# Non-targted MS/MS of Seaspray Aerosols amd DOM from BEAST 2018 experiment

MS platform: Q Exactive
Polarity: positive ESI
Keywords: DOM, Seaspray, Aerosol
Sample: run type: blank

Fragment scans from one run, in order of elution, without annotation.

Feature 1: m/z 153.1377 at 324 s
strong (>30%): 153.138
medium (5-30%): 89.001 98.007 112.017
weak (<5%): 79.996 100.014 101.011 117.959 135.969 140.975

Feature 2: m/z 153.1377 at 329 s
strong (>30%): 153.138
medium (5-30%): 89.001 98.007 112.017
weak (<5%): 79.996 100.014 101.011 117.959 135.969 140.975

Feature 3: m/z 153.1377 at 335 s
strong (>30%): 153.138
medium (5-30%): 89.001 98.007 112.017
weak (<5%): 79.996 100.014 101.010 117.959 135.969 140.974

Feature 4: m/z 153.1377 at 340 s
strong (>30%): 153.138
medium (5-30%): 89.001 98.007 112.017
weak (<5%): 79.996 100.014 101.011 117.959 135.969 140.975

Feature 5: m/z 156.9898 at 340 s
strong (>30%): 115.963 133.974
medium (5-30%): 92.947 139.068 141.048 156.990
weak (<5%): 97.064 112.057 116.106

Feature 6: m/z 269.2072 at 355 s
strong (>30%): 269.207
medium (5-30%): 90.977 95.085 109.101 121.101 251.201
weak (<5%): 97.101 107.086 132.987 198.896

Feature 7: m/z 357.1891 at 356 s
strong (>30%): 327.176 357.188
medium (5-30%): 83.085 185.153 297.165
weak (<5%): 123.116 125.132 179.803

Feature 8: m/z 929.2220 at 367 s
strong (>30%): 929.219
medium (5-30%): 91.057 287.006 300.060 301.056 302.058 355.067 356.067 357.066 361.023

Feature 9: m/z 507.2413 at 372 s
strong (>30%): 507.237
medium (5-30%): 245.061 327.175 357.185 371.159 387.196 417.205 447.217 477.228
weak (<5%): 275.071

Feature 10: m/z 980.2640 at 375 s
strong (>30%): 91.057 167.054 225.041 239.094 299.060 355.068 359.027
medium (5-30%): 149.044 285.007 429.084

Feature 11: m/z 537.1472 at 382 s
strong (>30%): 91.057 285.007 299.060 300.061 327.176 355.067 387.195 447.218 477.228 507.237

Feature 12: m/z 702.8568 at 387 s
strong (>30%): 90.976 158.963 226.950
medium (5-30%): 294.937 362.924 430.911

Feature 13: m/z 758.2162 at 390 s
strong (>30%): 91.057 167.054 299.060 359.026
medium (5-30%): 225.041 239.093 344.974 355.067 415.033 429.086

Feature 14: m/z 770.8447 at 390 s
strong (>30%): 90.976 158.963 226.950
medium (5-30%): 362.925 430.913
weak (<5%): 226.927 294.935

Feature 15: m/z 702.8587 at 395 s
strong (>30%): 90.976 158.963 226.950
medium (5-30%): 362.924
weak (<5%): 91.868 294.939 430.912

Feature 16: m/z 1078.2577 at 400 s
strong (>30%): 1078.254
medium (5-30%): 91.057 91.867 168.025 204.218 300.058 301.055 356.068 357.062 562.492

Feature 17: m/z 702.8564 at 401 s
strong (>30%): 90.976 158.963 226.950
medium (5-30%): 362.923 430.911
weak (<5%): 294.937

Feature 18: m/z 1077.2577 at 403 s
strong (>30%): 91.057 1077.254
medium (5-30%): 91.866 299.059 300.061 301.059 355.069 356.068 357.064 361.025

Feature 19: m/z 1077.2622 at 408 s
strong (>30%): 91.057 1077.254
medium (5-30%): 91.866 285.007 299.059 301.056 355.067 357.066 360.026 361.024

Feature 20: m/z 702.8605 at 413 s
strong (>30%): 90.976 158.963 226.950
medium (5-30%): 294.937 362.924 430.912

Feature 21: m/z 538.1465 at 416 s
strong (>30%): 129.987 223.062 225.041 265.961 299.060
medium (5-30%): 90.976 158.963 167.054 226.950 301.058

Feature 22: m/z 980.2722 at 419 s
strong (>30%): 91.057 167.054 225.042 239.094 299.059 355.068 359.026
medium (5-30%): 285.007 344.973 429.086

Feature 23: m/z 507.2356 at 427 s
strong (>30%): 507.238
medium (5-30%): 215.052 245.062 275.071 327.175 371.162 387.197 417.207 447.217 477.227

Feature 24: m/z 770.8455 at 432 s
strong (>30%): 90.976 158.963 226.950
medium (5-30%): 294.937 362.924 430.912
weak (<5%): 91.867 226.927

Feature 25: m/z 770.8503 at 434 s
strong (>30%): 90.976 158.963 226.950
medium (5-30%): 362.924 430.911
weak (<5%): 226.927 294.938

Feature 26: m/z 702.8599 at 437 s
strong (>30%): 90.976 158.963 226.950
medium (5-30%): 294.938 362.923 430.911
weak (<5%): 91.057 91.867

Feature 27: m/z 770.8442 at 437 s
strong (>30%): 90.976 158.963 226.950
medium (5-30%): 294.938 362.924 430.910
weak (<5%): 226.927

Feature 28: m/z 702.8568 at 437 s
strong (>30%): 90.976 158.963 226.950
medium (5-30%): 294.936 362.924 430.913

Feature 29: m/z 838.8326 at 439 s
strong (>30%): 158.963 226.950
medium (5-30%): 90.976 294.938 362.924 430.910
weak (<5%): 80.879 91.865 209.985 352.419

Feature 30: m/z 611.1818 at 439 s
strong (>30%): 91.057 239.093 285.008 286.008 299.060 300.060 355.068 356.068
medium (5-30%): 167.054 240.094
